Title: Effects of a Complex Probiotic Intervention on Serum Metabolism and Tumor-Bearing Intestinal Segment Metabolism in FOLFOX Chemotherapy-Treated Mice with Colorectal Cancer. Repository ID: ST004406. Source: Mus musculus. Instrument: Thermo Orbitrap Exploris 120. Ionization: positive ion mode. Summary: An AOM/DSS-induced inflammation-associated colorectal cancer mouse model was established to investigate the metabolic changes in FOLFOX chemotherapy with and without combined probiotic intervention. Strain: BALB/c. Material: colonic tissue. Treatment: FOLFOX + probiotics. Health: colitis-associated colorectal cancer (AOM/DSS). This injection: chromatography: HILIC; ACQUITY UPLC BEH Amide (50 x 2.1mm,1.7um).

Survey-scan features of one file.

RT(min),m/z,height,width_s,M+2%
3.52,213.098,1.2e6,14,-
3.52,288.166,1.1e6,3,-
3.52,318.986,1.1e6,3,-
3.52,289.187,8.8e5,3,-
3.52,379.008,8.4e5,3,-
3.52,306.159,6.5e5,3,-
3.52,227.114,6.4e5,15,-
3.52,310.113,6.2e5,3,-
3.52,243.109,5.3e5,7,-
3.52,274.092,5.0e5,3,-
3.52,199.119,4.0e5,5,-
3.52,292.102,3.1e5,3,-
3.52,257.124,2.8e5,7,-
3.52,173.103,2.6e5,12,-
3.54,101.071,2.4e6,2,-
3.54,253.015,2.3e6,3,-
3.54,213.022,2.1e6,4,-
3.54,494.210,2.0e6,3,-
3.54,381.073,1.9e6,3,-
3.54,174.087,1.5e6,11,-
3.54,273.043,1.5e6,4,-
3.54,256.094,1.1e6,5,-
3.54,332.095,1.0e6,3,-
3.54,284.135,9.6e5,7,-
3.54,295.025,9.2e5,3,-
3.54,354.077,7.6e5,3,-
3.54,278.076,6.8e5,3,-
3.54,231.109,6.3e5,4,-
3.54,441.094,5.9e5,3,-
3.54,275.171,5.7e5,3,-
3.54,385.256,5.4e5,3,-
3.54,393.169,5.1e5,3,-
3.54,375.235,4.9e5,3,-
3.54,248.160,4.4e5,5,-
3.54,465.055,4.3e5,3,-
3.54,232.165,3.8e5,5,-
3.54,160.108,3.7e5,3,-
3.54,120.011,2.7e5,5,-
3.54,255.145,2.4e5,6,-
3.54,463.076,2.2e5,4,-
3.54,231.033,2.2e5,3,-
3.55,695.194,3.3e6,3,-
3.55,185.032,2.0e6,3,-
3.55,505.161,1.5e6,3,-
3.55,337.109,1.2e6,3,-
3.55,207.014,1.2e6,7,-
3.55,279.051,1.1e6,3,-
3.55,422.106,1.0e6,7,-
3.55,709.345,9.6e5,3,-
3.55,151.048,8.3e5,3,-
3.55,431.128,7.0e5,3,-
3.55,375.065,6.6e5,3,-
3.55,444.069,6.5e5,3,-
3.55,152.032,6.2e5,3,-
3.55,521.283,5.6e5,3,-
3.55,612.120,5.0e5,3,-
3.55,102.055,3.9e5,11,-
3.55,549.125,3.7e5,3,-
3.55,203.150,3.1e5,13,-
3.55,204.003,3.0e5,3,-
3.55,131.047,2.8e5,4,-
3.55,171.076,2.6e5,3,-
3.56,486.116,6.4e5,3,-
3.56,681.177,4.8e5,2,-
3.56,80.049,4.6e5,3,-
3.56,105.068,4.6e5,3,-
3.56,520.135,4.4e5,2,-
3.56,276.018,3.9e5,9,-
3.57,106.050,2.8e6,6,-
3.57,218.150,1.6e6,5,-
3.57,345.076,1.5e6,4,-
3.57,318.065,1.4e6,5,-
3.57,513.126,1.0e6,3,-
3.57,150.014,8.7e5,7,-
3.57,267.134,5.9e5,3,-
3.57,215.139,5.0e5,6,-
3.57,340.047,4.2e5,5,-
3.57,109.102,3.8e5,2,-
3.57,316.175,3.6e5,7,-
3.57,287.146,2.7e5,3,-
3.58,177.024,2.9e6,7,-
3.58,318.191,6.8e5,4,-
3.58,214.107,4.0e5,3,-
3.58,260.197,3.6e5,6,-
3.58,276.155,3.6e5,3,-
3.58,304.049,2.9e5,4,-
3.58,209.128,2.9e5,3,-
3.58,319.197,2.5e5,5,-
3.58,277.038,2.3e5,5,-
3.58,367.057,2.2e5,5,-
3.58,232.017,2.2e5,6,-
3.59,83.060,2.7e6,8,-
3.59,244.075,2.6e6,3,-
3.59,283.083,2.3e6,3,-
3.59,261.101,1.8e6,3,-
3.59,255.097,1.6e6,7,-
3.59,231.170,1.4e6,3,-
3.59,288.228,1.4e6,3,-
3.59,745.420,1.3e6,3,-
3.59,247.129,9.9e5,3,-
3.59,299.057,8.8e5,3,-
3.59,262.128,8.4e5,3,-
3.59,304.198,7.4e5,3,-
3.59,203.114,5.8e5,5,-
3.59,220.105,5.7e5,3,-
3.59,123.055,3.4e5,8,-
3.59,131.081,3.1e5,5,-
3.59,236.079,2.6e5,3,-
3.59,145.097,2.3e5,5,-
3.60,170.092,3.2e6,6,-
3.60,174.112,4.7e5,3,-
3.60,212.064,4.3e5,3,-
3.60,190.082,4.2e5,3,-
3.60,234.046,4.0e5,3,-
3.60,127.123,2.3e5,14,-
3.61,132.102,2.4e6,7,-
3.61,147.114,5.2e5,3,-
3.61,113.084,4.5e5,6,-
3.61,168.076,4.0e5,5,-
3.61,317.193,3.4e5,5,-
3.61,218.113,2.7e5,3,-
3.63,277.150,1.7e6,4,-
3.63,246.181,8.1e5,4,-
3.63,190.107,6.3e5,3,-
3.63,259.140,6.2e5,4,-
3.63,301.150,5.6e5,3,-
3.63,913.992,3.9e5,4,-
3.63,389.214,3.3e5,3,-
3.63,152.070,2.9e5,14,-
3.63,330.188,2.8e5,5,-
3.64,274.187,3.0e6,3,3
3.64,304.175,1.6e6,3,-
3.64,171.088,1.6e6,5,-
3.64,238.045,7.7e5,3,-
3.64,216.063,7.1e5,3,-
3.64,260.027,6.6e5,3,-
3.64,128.071,4.5e5,11,-
3.64,146.980,4.1e5,13,-
3.64,174.149,4.1e5,3,-
3.64,270.119,3.9e5,6,-
3.64,360.201,3.8e5,5,-
3.64,172.133,3.6e5,3,-
3.64,310.176,2.8e5,11,-
3.64,373.219,2.7e5,5,-
3.64,102.128,2.6e5,68,-
3.64,202.166,2.6e5,6,-
3.64,173.092,2.5e5,3,-
3.64,140.118,2.2e5,13,-
3.65,385.129,1.8e6,3,-
3.65,442.277,6.8e5,10,-
3.65,107.967,6.2e5,13,-
3.65,184.980,5.4e5,3,-
3.65,345.188,4.0e5,3,-
3.65,91.050,3.2e5,5,-
3.65,122.081,2.9e5,6,-
3.65,229.118,2.7e5,7,-
3.65,114.077,2.4e5,7,-
3.66,434.189,1.8e6,4,-
3.66,184.133,5.1e5,5,-
3.67,448.143,3.0e6,3,-
3.67,434.128,1.3e6,3,-
3.67,329.218,8.7e5,9,-
3.68,161.130,3.0e6,3,-
3.68,446.160,1.3e6,3,-
3.68,899.975,2.8e5,4,-
3.69,579.683,2.6e6,3,-
3.69,622.173,2.3e6,3,-
3.69,545.181,2.0e6,2,-
3.69,705.247,1.1e6,3,-
3.69,86.096,1.1e6,4,-
3.69,559.177,1.0e6,3,-
3.69,124.998,9.8e5,4,-
3.69,492.670,9.1e5,3,-
3.69,71.073,8.7e5,4,-
3.69,340.101,6.0e5,3,-
3.69,269.093,5.7e5,3,-
3.69,86.098,5.0e5,3,-
3.69,71.074,3.6e5,4,-
3.70,125.001,3.3e6,4,-
3.70,522.203,2.6e6,3,-
3.70,283.111,2.2e6,3,-
3.70,501.198,2.2e6,3,-
3.70,483.187,1.9e6,3,-
3.70,98.986,8.6e5,3,-
3.70,261.605,7.7e5,3,-
3.70,240.100,7.1e5,3,-
3.70,98.983,6.9e5,4,-
3.70,448.234,6.5e5,3,-
3.70,166.064,4.7e5,3,-
3.70,357.225,4.5e5,9,-
3.71,404.131,3.0e6,3,-
3.71,384.065,2.5e6,3,-
3.71,386.120,2.5e6,3,-
3.71,365.069,1.5e6,4,-
3.71,189.123,1.3e6,5,-
3.71,266.076,1.2e6,4,-
3.71,521.141,1.1e6,3,-
3.71,627.172,8.7e5,3,-
3.71,432.222,8.5e5,4,-
3.71,181.028,5.7e5,17,-
3.71,227.081,4.4e5,3,-
3.71,225.100,4.1e5,5,-
3.73,159.076,3.0e6,6,-
3.73,495.148,2.4e6,2,-
3.73,264.040,2.3e6,3,-
3.73,517.130,2.2e6,2,-
3.73,449.127,1.5e6,2,-
3.73,286.150,1.5e6,3,-
3.73,225.207,1.3e6,31,-
3.73,360.124,4.2e5,3,-
3.74,481.152,1.6e6,3,-
3.74,302.145,1.1e6,3,-
3.74,976.998,1.0e6,3,-
3.74,417.245,3.9e5,3,-
3.74,357.249,2.5e5,3,-
3.75,431.119,3.2e6,3,-
3.75,475.083,3.2e6,3,-
3.75,153.071,2.9e6,3,-
3.75,89.055,2.9e6,3,-
3.75,195.003,2.0e6,3,-
3.75,429.062,1.9e6,3,-
3.75,254.019,1.9e6,3,-
3.75,107.065,1.7e6,3,-
3.75,497.065,1.7e6,3,-
3.75,375.199,1.7e6,3,-
3.75,214.059,1.6e6,5,-
3.75,318.167,1.5e6,3,-
3.75,198.052,1.5e6,3,-
3.75,635.326,1.3e6,3,-
3.75,276.001,9.3e5,3,-
3.75,149.057,8.2e5,3,-
3.75,435.076,7.3e5,3,-
3.75,666.100,6.9e5,3,-
3.75,270.119,6.2e5,8,-
3.75,320.036,5.5e5,3,-
3.75,153.077,5.4e5,3,-
3.75,334.663,5.3e5,3,-
3.75,317.083,5.3e5,3,-
3.75,451.044,4.8e5,3,-
3.75,688.082,4.4e5,3,-
3.75,323.097,4.1e5,3,-
3.75,432.257,4.1e5,3,-
3.75,388.255,3.4e5,3,-
3.75,460.234,3.2e5,4,-
3.75,339.075,2.7e5,3,-
3.75,406.133,2.6e5,4,-
3.75,175.108,2.5e5,5,-
3.75,626.093,2.4e5,3,-
3.75,333.061,2.2e5,3,-
3.76,290.160,2.8e6,3,-
3.76,578.305,2.5e6,3,-
3.76,198.038,2.2e6,4,-
3.76,361.059,1.6e6,4,-
3.76,290.135,1.5e6,3,-
3.76,367.073,1.4e6,4,-
3.76,256.093,1.2e6,3,-
3.76,549.281,9.4e5,3,-
3.76,302.208,7.6e5,3,-
3.76,169.058,7.0e5,5,-
3.76,401.215,6.7e5,3,-
3.76,365.105,5.8e5,5,-
3.76,336.705,5.7e5,4,-
3.76,312.117,4.6e5,3,-
3.76,375.260,4.4e5,3,-
3.76,373.087,4.0e5,3,-
3.76,232.165,3.5e5,3,-
3.76,381.079,3.1e5,4,-
3.76,318.177,2.4e5,3,-
3.77,170.092,3.0e6,16,-
3.77,383.041,9.7e5,4,-
3.77,213.098,9.3e5,14,-
3.77,389.055,7.0e5,4,-
3.77,207.998,6.7e5,5,-
3.77,284.135,5.7e5,9,-
3.77,185.032,4.5e5,5,-
3.77,289.187,4.2e5,4,-
3.77,480.257,4.1e5,6,-
3.77,377.034,3.2e5,3,-
3.77,360.224,2.9e5,5,-
3.77,399.015,2.9e5,4,-
3.77,345.213,2.9e5,5,-
3.77,214.012,2.8e5,4,-
3.77,558.091,2.7e5,3,-
3.77,189.179,2.6e5,16,-
3.77,402.246,2.6e5,4,-
3.77,345.078,2.4e5,3,-
3.77,405.029,2.4e5,4,-
3.77,552.076,2.4e5,3,-
3.77,444.282,2.2e5,4,-
3.78,284.160,1.3e6,6,-
3.78,181.085,6.5e5,3,-
3.78,157.061,3.9e5,4,-
3.78,345.225,3.0e5,4,-
3.78,371.240,2.8e5,5,-
3.78,446.236,2.8e5,4,-
3.78,130.097,2.6e5,16,-
3.78,186.124,2.5e5,9,-
3.79,246.181,2.7e6,4,-
3.79,157.080,1.4e6,15,-
3.79,110.071,1.3e6,15,-
3.79,203.139,1.1e6,3,-
3.79,347.044,9.7e5,3,-
3.79,346.172,6.2e5,4,-
3.79,369.026,6.2e5,3,-
3.79,172.072,5.9e5,3,-
3.79,201.087,5.1e5,2,-
3.79,147.113,4.5e5,16,-
3.79,249.108,4.2e5,4,-
3.79,353.058,4.1e5,3,-
3.79,480.195,4.1e5,5,-
3.79,129.066,3.1e5,16,-
3.79,404.225,3.0e5,4,-
3.79,363.018,2.8e5,3,-
3.79,221.642,2.7e5,3,-
3.79,385.000,2.5e5,3,-
3.79,375.040,2.4e5,3,-
3.79,328.161,2.4e5,4,-
3.79,346.060,2.4e5,5,-
3.80,151.625,7.5e5,30,-
3.80,288.130,5.6e5,4,-
3.80,447.725,5.3e5,3,-
3.80,247.093,5.2e5,4,-
3.80,369.213,3.6e5,8,-
3.80,157.074,2.6e5,15,-
3.80,168.077,2.6e5,16,-
3.81,355.011,3.1e6,3,-
3.81,150.112,2.8e6,18,-
3.81,357.008,1.4e6,3,-
3.81,333.028,1.1e6,5,-
3.81,376.993,9.4e5,3,-
3.81,193.983,7.0e5,7,-
3.81,88.039,5.6e5,5,-
3.81,602.308,5.3e5,5,-
3.81,288.228,4.1e5,5,-
3.81,332.146,3.9e5,3,-
3.81,349.002,3.4e5,5,-
3.81,116.034,3.3e5,5,-
3.81,84.081,2.8e5,16,-
3.81,85.132,2.3e5,17,-
3.82,174.087,1.7e6,16,-
3.82,252.073,7.3e5,3,-
3.82,334.186,6.8e5,3,-
3.82,176.066,4.3e5,3,-
3.82,343.161,4.0e5,3,-
3.82,245.124,3.5e5,3,-
3.82,370.984,2.9e5,5,-
3.84,740.877,1.2e6,3,-
3.84,314.171,1.0e6,9,-
3.84,357.213,7.9e5,4,-
3.84,387.140,4.7e5,4,-
3.84,178.993,4.7e5,7,-
3.84,257.125,3.1e5,15,-
3.84,231.134,2.7e5,3,-
3.84,432.221,2.2e5,2,-
3.84,334.012,2.2e5,5,-
3.85,162.076,1.2e6,3,-
3.85,199.991,8.7e5,8,-
3.85,324.097,7.2e5,3,-
3.85,417.271,4.8e5,3,-
3.85,218.125,4.8e5,3,-
3.85,416.225,3.9e5,3,-
3.85,302.135,3.6e5,3,-
3.85,215.964,3.1e5,9,-
3.85,123.055,2.6e5,41,-
3.85,297.967,2.6e5,6,-
3.86,264.061,2.3e6,3,-
3.86,331.209,1.8e6,4,-
3.86,220.118,1.5e6,3,-
3.86,430.205,9.0e5,4,-
3.86,91.050,8.0e5,14,-
3.86,258.144,6.9e5,3,-
3.86,487.263,6.6e5,3,-
3.86,303.130,5.3e5,3,-
3.86,156.102,3.9e5,3,-
3.86,280.035,3.3e5,3,-
3.86,352.055,3.0e5,10,-
3.86,389.215,2.9e5,4,-
3.86,615.322,2.2e5,3,-
3.87,172.072,2.1e6,3,-
3.87,276.156,1.6e6,3,-
3.87,219.097,1.4e6,3,-
3.87,235.129,5.8e5,5,-
3.87,402.209,4.4e5,3,-
3.87,107.967,4.2e5,12,-
3.87,140.118,2.7e5,49,-
3.87,310.087,2.4e5,9,-
3.87,347.192,2.2e5,3,-
3.88,266.123,1.8e6,5,-
3.88,306.155,1.1e6,3,-
3.88,330.073,7.2e5,10,-
3.88,270.145,5.6e5,15,-
3.88,129.102,4.2e5,13,-
3.88,288.105,4.1e5,3,-
3.88,248.113,3.1e5,6,-
3.89,272.172,1.3e6,6,-
3.89,348.070,1.1e6,6,-
3.89,200.032,6.1e5,3,-
3.89,128.953,3.2e5,10,-
3.90,256.094,1.1e6,5,-
3.90,436.243,3.0e5,5,-
